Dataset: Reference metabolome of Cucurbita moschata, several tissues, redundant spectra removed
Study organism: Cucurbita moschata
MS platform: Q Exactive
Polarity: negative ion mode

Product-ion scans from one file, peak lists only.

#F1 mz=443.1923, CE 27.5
443.192 ... 999; 59.013 ... 358; 71.013 ... 287; 101.023 ... 204; 89.023 ... 184; 113.023 ... 136; 85.028 ... 117; 119.034 ... 82; 73.028 ... 53; 96.959 ... 50; 83.013 ... 36; 72.992 ... 35; 95.012 ... 26; 55.018 ... 20; 57.033 ... 19; 99.008 ... 18; 70.982 ... 13; 83.049 ... 13; 121.065 ... 13; 158.015 ... 13; 179.055 ... 13; 219.138 ... 13; 59.072 ... 12; 393.091 ... 12; 79.911 ... 11

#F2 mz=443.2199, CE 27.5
275.202 ... 999; 78.958 ... 103; 185.021 ... 95; 276.205 ... 95; 110.984 ... 76; 59.013 ... 67; 231.211 ... 63; 443.220 ... 55; 167.011 ... 37; 152.994 ... 25

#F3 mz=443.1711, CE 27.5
59.013 ... 999; 249.092 ... 477; 89.023 ... 282; 71.013 ... 274; 85.028 ... 240; 261.092 ... 225; 101.024 ... 218; 425.160 ... 187; 103.039 ... 183; 93.033 ... 168; 119.049 ... 155; 73.028 ... 148; 162.893 ... 117; 121.028 ... 113; 147.044 ... 108; 78.958 ... 103; 265.086 ... 100; 279.103 ... 95; 119.034 ... 88; 321.114 ... 79; 131.049 ... 71; 72.992 ... 70; 163.061 ... 69; 152.995 ... 65; 58.005 ... 62; 383.127 ... 62; 213.150 ... 55; 413.154 ... 55

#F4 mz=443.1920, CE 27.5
59.012 ... 999; 89.023 ... 852; 71.012 ... 764; 187.112 ... 535; 263.128 ... 397; 101.023 ... 374; 119.034 ... 314; 192.945 ... 264; 113.023 ... 258; 219.138 ... 188; 85.028 ... 173; 111.008 ... 100; 99.044 ... 93; 107.049 ... 76; 72.992 ... 69; 179.055 ... 69; 231.102 ... 57; 58.004 ... 53; 95.049 ... 49; 188.115 ... 45; 95.012 ... 44; 161.045 ... 43; 264.131 ... 43; 81.033 ... 40; 73.028 ... 39; 173.008 ... 39; 149.044 ... 37; 96.959 ... 36

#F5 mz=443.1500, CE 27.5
443.150 ... 999; 121.028 ... 341; 383.129 ... 114; 267.066 ... 47; 354.125 ... 36; 382.120 ... 35; 284.069 ... 33; 252.079 ... 31; 93.033 ... 28; 69.033 ... 27; 265.087 ... 27; 337.122 ... 26; 251.071 ... 25; 147.044 ... 19; 413.138 ... 19; 221.060 ... 18; 355.134 ... 15; 249.055 ... 14; 247.077 ... 13; 321.115 ... 13; 365.117 ... 13; 425.139 ... 13; 119.049 ... 12; 289.087 ... 12; 384.132 ... 12; 395.130 ... 11; 122.032 ... 10; 145.065 ... 9

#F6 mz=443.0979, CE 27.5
161.023 ... 999; 193.050 ... 814; 134.036 ... 582; 133.028 ... 234; 281.067 ... 208; 105.018 ... 143; 205.050 ... 77; 117.033 ... 52; 149.060 ... 50; 162.027 ... 46; 267.051 ... 46; 135.044 ... 45; 194.053 ... 44; 179.034 ... 22

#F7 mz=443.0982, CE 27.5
111.008 ... 999; 173.008 ... 335; 85.028 ... 177; 154.998 ... 150; 129.018 ... 55; 83.013 ... 31; 72.992 ... 29; 59.012 ... 28; 67.018 ... 26; 112.011 ... 25

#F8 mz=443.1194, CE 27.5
137.023 ... 999; 93.033 ... 518; 57.033 ... 116; 59.013 ... 111; 99.044 ... 102; 305.088 ... 89; 125.023 ... 48; 101.023 ... 45; 138.027 ... 37; 71.012 ... 33; 161.045 ... 20

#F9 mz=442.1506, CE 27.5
131.037 ... 999; 144.044 ... 591; 93.033 ... 471; 220.076 ... 450; 238.087 ... 390; 132.045 ... 158; 59.012 ... 101; 252.066 ... 79; 237.079 ... 60; 136.039 ... 52; 71.013 ... 50; 92.049 ... 46; 73.028 ... 44; 236.072 ... 44; 219.068 ... 43; 221.079 ... 36; 264.104 ... 36; 101.023 ... 34; 270.077 ... 32; 133.029 ... 31; 145.048 ... 31; 85.028 ... 29; 239.090 ... 27; 382.129 ... 23

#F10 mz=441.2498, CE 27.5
59.013 ... 999; 381.115 ... 141; 161.060 ... 135; 78.958 ... 104; 197.117 ... 102; 217.002 ... 100; 209.118 ... 79; 96.959 ... 74; 343.193 ... 72; 152.996 ... 71; 423.254 ... 68; 171.103 ... 61; 213.128 ... 56; 330.968 ... 52; 161.934 ... 51; 186.915 ... 49; 191.097 ... 49; 167.942 ... 48; 91.038 ... 47; 267.981 ... 47; 71.012 ... 41

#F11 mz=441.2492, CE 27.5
59.012 ... 999; 289.181 ... 29; 307.191 ... 28

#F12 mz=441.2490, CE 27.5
59.012 ... 999; 73.028 ... 292; 71.013 ... 239; 101.023 ... 224; 113.023 ... 84; 83.013 ... 81; 89.023 ... 58; 85.028 ... 31; 161.045 ... 27; 131.034 ... 25

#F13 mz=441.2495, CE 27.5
59.013 ... 999; 307.192 ... 40; 289.182 ... 30

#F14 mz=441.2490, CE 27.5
59.013 ... 999; 71.013 ... 142; 101.023 ... 70; 399.239 ... 68; 85.028 ... 65; 113.023 ... 53; 161.045 ... 45; 381.228 ... 44; 73.028 ... 42; 83.012 ... 26; 89.023 ... 25; 237.186 ... 25

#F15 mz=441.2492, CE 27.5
59.013 ... 999; 71.013 ... 45; 113.023 ... 23; 101.023 ... 21

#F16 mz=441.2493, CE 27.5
59.013 ... 999; 71.013 ... 53; 101.023 ... 33; 254.081 ... 30; 113.023 ... 25; 89.023 ... 23

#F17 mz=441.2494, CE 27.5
59.013 ... 999; 71.013 ... 35; 101.023 ... 22; 113.023 ... 20

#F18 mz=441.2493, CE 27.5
59.013 ... 999; 73.028 ... 314; 101.023 ... 216; 71.013 ... 200; 83.013 ... 73; 113.023 ... 67; 89.023 ... 54; 85.028 ... 27; 161.045 ... 23

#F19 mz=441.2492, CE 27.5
59.012 ... 999; 289.182 ... 55; 307.192 ... 42; 171.102 ... 33; 293.212 ... 26; 283.138 ... 25; 169.122 ... 21

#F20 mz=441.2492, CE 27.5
59.013 ... 999; 71.013 ... 36; 113.023 ... 21

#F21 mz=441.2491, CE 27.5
59.012 ... 999; 71.012 ... 184; 101.023 ... 154; 89.023 ... 118; 73.028 ... 88; 113.023 ... 74; 85.028 ... 57; 119.034 ... 56; 161.045 ... 46; 179.055 ... 30; 83.013 ... 29; 399.239 ... 20

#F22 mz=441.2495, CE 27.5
59.013 ... 999; 71.013 ... 83; 73.028 ... 70; 101.023 ... 66; 113.023 ... 45; 89.023 ... 44; 83.013 ... 23

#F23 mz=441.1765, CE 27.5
213.149 ... 999; 57.033 ... 379; 152.995 ... 357; 59.013 ... 316; 78.958 ... 267; 99.044 ... 265; 183.138 ... 209; 195.138 ... 167; 101.023 ... 129; 297.134 ... 98; 125.024 ... 80; 71.013 ... 66; 214.153 ... 58; 96.968 ... 51; 212.137 ... 51; 216.168 ... 48; 136.040 ... 47; 215.165 ... 40; 73.028 ... 38; 211.134 ... 32; 343.213 ... 31; 227.032 ... 29; 85.028 ... 25

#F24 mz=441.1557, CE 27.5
59.013 ... 999; 89.023 ... 914; 71.013 ... 743; 101.023 ... 350; 119.034 ... 322; 113.023 ... 301; 179.056 ... 230; 215.165 ... 193; 441.156 ... 147; 78.958 ... 139; 216.168 ... 126; 115.003 ... 94; 85.028 ... 93; 161.045 ... 82; 143.034 ... 72; 279.103 ... 67; 152.995 ... 59; 72.992 ... 55; 87.008 ... 54; 321.114 ... 53; 95.013 ... 51; 58.005 ... 41; 261.093 ... 41; 149.045 ... 32; 131.034 ... 27; 57.033 ... 23; 96.969 ... 21; 244.166 ... 20

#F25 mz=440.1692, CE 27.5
440.169 ... 999; 243.124 ... 899; 78.958 ... 720; 225.113 ... 640; 207.102 ... 427; 140.011 ... 247; 99.008 ... 202; 181.123 ... 186; 196.037 ... 173; 152.995 ... 140; 199.133 ... 118; 163.112 ... 68; 97.028 ... 67; 244.127 ... 57; 226.116 ... 49; 214.048 ... 45; 125.096 ... 44; 59.013 ... 37; 171.102 ... 36; 215.129 ... 27; 142.026 ... 23; 97.065 ... 22; 208.106 ... 22; 422.158 ... 20; 71.049 ... 18; 120.081 ... 18; 171.006 ... 18

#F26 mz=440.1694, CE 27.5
243.124 ... 999; 225.113 ... 619; 440.168 ... 584; 207.102 ... 346; 78.958 ... 307; 99.008 ... 187; 59.013 ... 156; 181.123 ... 153; 152.995 ... 94; 199.133 ... 91; 215.128 ... 81; 140.011 ... 80; 244.126 ... 74; 214.049 ... 73; 71.013 ... 67; 89.023 ... 65; 163.112 ... 65; 135.045 ... 58; 125.096 ... 54; 97.028 ... 47; 101.023 ... 46; 119.034 ... 36; 226.117 ... 34; 113.024 ... 31; 196.037 ... 31; 71.049 ... 25; 330.131 ... 25; 171.102 ... 24

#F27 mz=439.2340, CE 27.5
59.013 ... 999; 411.123 ... 213; 147.044 ... 111; 88.987 ... 52; 317.082 ... 46; 93.034 ... 41; 412.127 ... 39; 129.018 ... 36; 287.165 ... 36; 78.958 ... 30; 71.013 ... 28; 329.234 ... 26; 163.038 ... 23; 96.959 ... 21

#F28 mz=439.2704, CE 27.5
277.218 ... 999; 331.228 ... 336; 71.012 ... 333; 59.012 ... 304; 291.233 ... 271; 319.228 ... 197; 113.023 ... 175; 101.023 ... 138; 278.221 ... 118; 78.958 ... 99; 240.225 ... 96; 75.007 ... 90; 349.241 ... 89; 73.029 ... 79; 95.893 ... 77; 173.177 ... 76; 62.057 ... 66

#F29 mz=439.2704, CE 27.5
277.217 ... 999; 331.229 ... 440; 71.013 ... 297; 421.099 ... 262; 319.227 ... 236; 59.013 ... 223; 75.007 ... 160; 78.958 ... 138; 113.023 ... 119; 85.028 ... 104; 317.176 ... 97; 125.932 ... 89; 101.024 ... 86

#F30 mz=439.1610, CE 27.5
59.013 ... 999; 99.044 ... 38; 57.033 ... 35; 78.958 ... 24; 125.024 ... 20

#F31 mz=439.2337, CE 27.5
59.013 ... 999; 73.028 ... 480; 101.023 ... 354; 71.012 ... 344; 83.013 ... 123; 113.023 ... 120; 89.023 ... 73; 217.159 ... 55; 85.028 ... 41; 161.045 ... 37; 131.034 ... 32; 119.034 ... 23

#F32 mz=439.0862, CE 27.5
96.968 ... 999; 78.958 ... 470

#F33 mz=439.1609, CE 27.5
213.149 ... 999; 214.153 ... 937; 57.033 ... 730; 59.013 ... 613; 99.044 ... 597; 78.958 ... 470; 211.134 ... 324; 183.138 ... 208; 125.023 ... 206; 71.013 ... 179; 101.023 ... 172; 421.319 ... 161; 184.142 ... 151; 195.137 ... 141; 196.142 ... 140; 224.069 ... 122; 152.995 ... 117; 161.045 ... 114; 85.028 ... 73; 113.024 ... 67; 83.049 ... 59; 168.043 ... 59; 73.028 ... 48; 96.959 ... 42; 203.056 ... 39; 96.969 ... 37; 242.079 ... 36; 225.073 ... 34

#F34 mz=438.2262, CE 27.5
213.149 ... 999; 183.138 ... 161; 195.138 ... 138; 438.226 ... 114; 78.958 ... 64; 214.152 ... 54; 242.079 ... 26

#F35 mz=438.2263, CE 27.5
213.149 ... 999; 438.226 ... 297; 78.958 ... 208; 183.138 ... 180; 195.138 ... 154; 224.069 ... 90; 214.152 ... 60; 57.033 ... 44; 59.013 ... 41; 168.042 ... 36; 99.044 ... 35; 152.995 ... 34; 242.080 ... 23

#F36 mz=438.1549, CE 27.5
100.003 ... 999; 128.034 ... 765; 143.045 ... 472; 167.045 ... 416; 141.066 ... 342; 146.081 ... 339; 74.024 ... 284; 272.089 ... 277; 304.061 ... 247; 145.061 ... 236; 438.154 ... 228; 185.056 ... 203; 254.077 ... 203; 99.055 ... 186; 160.007 ... 163; 86.024 ... 149; 306.077 ... 133; 59.013 ... 130; 97.040 ... 125; 71.013 ... 122; 127.050 ... 117; 82.029 ... 112; 113.035 ... 109; 87.055 ... 108; 169.061 ... 106; 179.045 ... 101; 125.035 ... 95; 169.025 ... 92

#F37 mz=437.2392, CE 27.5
59.012 ... 999

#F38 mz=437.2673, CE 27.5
152.995 ... 999; 78.958 ... 703; 437.268 ... 174; 96.968 ... 50; 385.388 ... 49; 169.954 ... 48; 257.107 ... 46; 119.007 ... 43; 234.140 ... 41

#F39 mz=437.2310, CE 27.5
152.995 ... 999; 78.958 ... 775; 249.110 ... 280; 88.987 ... 210; 405.167 ... 124; 59.012 ... 100; 209.119 ... 96; 231.101 ... 79; 96.969 ... 78; 315.171 ... 70; 71.012 ... 68; 317.861 ... 68; 66.920 ... 63; 226.102 ... 61

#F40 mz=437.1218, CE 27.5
70.080 ... 999; 133.049 ... 954; 220.948 ... 265; 147.825 ... 263; 96.959 ... 255; 175.003 ... 230; 166.148 ... 219; 148.119 ... 211

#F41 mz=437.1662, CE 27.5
437.166 ... 999; 125.096 ... 640; 187.097 ... 390; 71.013 ... 192; 113.023 ... 162; 85.028 ... 158; 75.007 ... 119; 97.065 ... 114; 59.012 ... 111; 201.112 ... 106; 261.134 ... 87; 99.008 ... 73; 89.023 ... 59; 152.995 ... 59; 87.008 ... 57; 78.958 ... 56; 123.081 ... 51; 101.023 ... 39; 249.062 ... 38; 419.154 ... 37; 267.075 ... 35; 72.992 ... 32; 126.099 ... 25; 188.100 ... 25; 103.003 ... 22; 350.687 ... 22; 58.945 ... 20; 76.992 ... 20

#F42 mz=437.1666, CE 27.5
437.166 ... 999; 125.096 ... 690; 187.097 ... 450; 71.013 ... 138; 113.023 ... 129; 85.028 ... 122; 75.007 ... 119; 59.013 ... 110; 249.061 ... 102; 99.008 ... 93; 97.065 ... 75; 261.134 ... 63; 152.995 ... 52; 87.008 ... 49; 72.992 ... 46; 78.958 ... 46; 57.033 ... 42; 123.080 ... 42; 95.012 ... 33; 89.023 ... 31; 126.100 ... 28; 419.155 ... 28; 267.072 ... 25; 117.018 ... 19; 169.087 ... 18; 101.023 ... 16; 188.100 ... 16; 375.169 ... 16

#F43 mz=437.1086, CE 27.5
437.109 ... 999; 137.023 ... 586; 201.113 ... 512; 274.048 ... 452; 256.038 ... 284; 230.058 ... 202; 231.065 ... 165; 93.033 ... 140; 253.093 ... 95; 229.050 ... 72; 111.008 ... 57; 275.053 ... 55; 419.099 ... 50; 124.016 ... 38; 59.013 ... 35; 101.023 ... 33; 306.077 ... 32; 127.112 ... 31; 71.012 ... 28; 257.042 ... 25; 143.045 ... 22; 85.028 ... 21; 181.013 ... 21; 138.027 ... 20; 202.116 ... 19; 343.067 ... 18; 109.028 ... 17; 113.023 ... 17

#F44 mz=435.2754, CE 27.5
417.265 ... 999; 435.275 ... 450; 249.149 ... 449; 233.154 ... 346; 385.239 ... 183; 125.096 ... 155; 59.012 ... 148; 83.049 ... 145; 211.133 ... 145; 418.267 ... 130; 69.945 ... 129; 403.248 ... 109; 231.139 ... 104; 205.159 ... 93; 171.102 ... 85; 247.169 ... 77; 111.080 ... 70; 341.250 ... 58; 221.153 ... 57; 207.138 ... 46; 109.065 ... 42; 97.065 ... 41; 234.156 ... 38; 339.235 ... 36; 93.033 ... 35; 210.086 ... 34; 373.276 ... 34; 137.096 ... 33

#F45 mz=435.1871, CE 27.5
129.055 ... 999; 127.076 ... 666; 99.080 ... 544; 153.055 ... 327; 59.012 ... 202; 71.013 ... 160; 171.066 ... 158; 78.958 ... 146; 263.112 ... 138; 152.996 ... 125; 164.071 ... 101; 113.023 ... 84; 391.198 ... 77; 161.045 ... 74; 186.124 ... 73; 225.135 ... 72; 101.023 ... 68; 57.033 ... 66; 85.028 ... 61; 73.039 ... 60; 361.226 ... 55; 101.060 ... 52; 168.113 ... 39; 89.023 ... 36; 128.079 ... 35; 129.102 ... 34; 73.028 ... 32; 332.152 ... 30

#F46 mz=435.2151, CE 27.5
59.012 ... 999; 57.033 ... 946; 99.044 ... 573; 78.958 ... 469; 152.995 ... 466; 331.192 ... 342; 101.023 ... 302; 71.012 ... 282; 128.034 ... 280; 64.884 ... 174; 61.987 ... 172

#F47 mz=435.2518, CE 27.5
152.995 ... 999; 78.958 ... 573; 435.252 ... 72; 96.968 ... 54; 171.006 ... 32

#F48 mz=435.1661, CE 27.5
139.075 ... 999; 269.103 ... 87; 71.013 ... 70; 121.065 ... 62; 101.023 ... 59; 161.045 ... 57; 59.013 ... 50; 140.079 ... 38; 85.028 ... 37; 113.023 ... 28; 73.028 ... 26; 71.049 ... 20

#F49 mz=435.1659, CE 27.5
139.075 ... 999; 269.102 ... 47; 140.079 ... 39; 121.065 ... 38; 71.013 ... 37; 101.023 ... 32; 161.045 ... 30; 59.013 ... 28; 85.028 ... 22

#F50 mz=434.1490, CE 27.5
166.098 ... 999; 210.088 ... 457; 126.995 ... 224; 434.149 ... 50; 88.039 ... 37; 150.066 ... 37; 136.050 ... 36; 167.102 ... 34; 211.092 ... 29

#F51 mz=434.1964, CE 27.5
143.045 ... 999; 128.034 ... 749; 434.196 ... 723; 272.089 ... 566; 254.078 ... 519; 74.023 ... 298; 179.045 ... 246; 99.055 ... 239; 210.088 ... 237; 58.029 ... 169; 161.100 ... 145; 146.045 ... 116; 86.023 ... 112; 416.185 ... 111; 135.055 ... 103; 153.066 ... 88; 59.013 ... 80; 305.155 ... 71; 87.055 ... 68; 167.082 ... 68; 101.071 ... 63; 166.097 ... 55; 109.039 ... 51; 127.050 ... 49; 102.055 ... 45; 141.066 ... 42; 197.056 ... 42; 125.035 ... 41
